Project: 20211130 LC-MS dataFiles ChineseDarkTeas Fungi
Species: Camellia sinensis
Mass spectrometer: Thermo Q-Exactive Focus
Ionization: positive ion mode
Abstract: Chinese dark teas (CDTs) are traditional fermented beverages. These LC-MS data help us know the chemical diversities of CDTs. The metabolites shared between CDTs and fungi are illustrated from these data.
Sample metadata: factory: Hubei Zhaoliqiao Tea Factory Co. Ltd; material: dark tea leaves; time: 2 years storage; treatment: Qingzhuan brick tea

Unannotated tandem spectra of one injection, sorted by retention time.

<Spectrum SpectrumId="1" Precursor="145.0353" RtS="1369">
<productMz>60.9581 60.9868 62.9294 72.0092 78.9971 80.9929 81.0145 90.0199 97.0078 99.0033 103.9553 104.0086 121.9663 122.0194 145.0354</productMz>
<intensity>6 8 28 4 7 5 11 4 8 4 5 8 57 100 3</intensity>
</Spectrum>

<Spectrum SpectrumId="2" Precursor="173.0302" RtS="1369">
<productMz>60.9869 78.9971 80.9927 97.0076 99.0034 104.0088 108.9879 122.0194 126.9984 132.0037 145.0354 150.0143 173.0299</productMz>
<intensity>2 4 12 2 26 14 3 78 1 25 2 100 3</intensity>
</Spectrum>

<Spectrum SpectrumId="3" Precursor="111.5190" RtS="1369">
<productMz>57.9441 67.9901 69.9439 79.9967 88.0044 89.0020 91.9638 93.9463 97.0095 97.9329 98.0074 100.0115</productMz>
<intensity>4 10 4 6 100 65 4 4 24 4 40 26</intensity>
</Spectrum>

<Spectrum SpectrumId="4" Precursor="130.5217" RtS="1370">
<productMz>51.9403 67.9351 68.9524 68.9935 72.9372 76.0016 77.9988 85.0070 85.9454 87.0042 90.9477 94.0122 96.0094 103.9560 108.0229 108.9582 110.0199 113.9638 118.9433 119.9511 126.9722 128.9512</productMz>
<intensity>2 12 1 4 3 5 21 36 2 100 4 4 8 1 4 2 1 29 2 1 15 2</intensity>
</Spectrum>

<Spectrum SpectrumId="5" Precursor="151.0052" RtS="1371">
<productMz>68.9523 68.9823 77.9987 82.0140 86.9928 87.0042 100.0245 105.0034 110.0088 118.0350 118.9832 123.0143 128.0194 146.0298</productMz>
<intensity>48 27 6 29 46 9 65 25 22 18 4 4 100 20</intensity>
</Spectrum>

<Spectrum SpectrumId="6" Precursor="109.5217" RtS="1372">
<productMz>54.9379 56.9875 65.9925 68.9937 71.9404 72.9371 74.9978 77.9988 84.0031 86.0065 87.0042 89.0085 89.9510 90.9480 96.0095 98.0138 98.9514 107.9617</productMz>
<intensity>2 2 16 1 9 2 51 18 14 4 100 8 4 4 8 30 1 2</intensity>
</Spectrum>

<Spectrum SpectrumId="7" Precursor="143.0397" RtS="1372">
<productMz>56.9652 61.0074 70.0127 78.9971 79.0180 88.0233 120.0237</productMz>
<intensity>32 5 34 1 100 26 4</intensity>
</Spectrum>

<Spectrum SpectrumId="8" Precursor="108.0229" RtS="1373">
<productMz>85.0069 94.0122 102.0523</productMz>
<intensity>100 11 6</intensity>
</Spectrum>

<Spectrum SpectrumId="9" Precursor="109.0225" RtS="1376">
<productMz>77.0011 86.0064 95.0119 96.8748 106.9624</productMz>
<intensity>15 100 5 2 3</intensity>
</Spectrum>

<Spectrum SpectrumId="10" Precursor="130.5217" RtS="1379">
<productMz>67.9350 68.9934 72.9371 76.0015 77.9988 85.0069 87.0041 90.9477 96.0094 108.0228 108.9583 110.0202 113.9638 126.9720</productMz>
<intensity>2 4 3 1 28 6 100 4 3 1 2 4 30 2</intensity>
</Spectrum>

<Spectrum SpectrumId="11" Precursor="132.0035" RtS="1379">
<productMz>56.9652 57.9352 69.9939 72.9374 73.0286 78.9990 79.9967 80.9928 88.0044 89.0021 90.9479 91.0086 95.0128 97.0097 98.0074 98.9612 99.0035 100.0145 106.0148 109.0192 111.0205 113.9636 115.9642 116.9718 117.9597 117.9758 118.9673 122.0194 126.9985</productMz>
<intensity>1 5 2 2 2 10 5 1 100 40 5 5 1 47 15 2 20 24 2 4 7 1 38 12 12 2 2 36 1</intensity>
</Spectrum>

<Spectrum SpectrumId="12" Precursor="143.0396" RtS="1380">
<productMz>56.9652 61.0075 70.0127 79.0180 88.0233 97.0078 102.0340 120.0237</productMz>
<intensity>30 5 34 100 22 2 3 4</intensity>
</Spectrum>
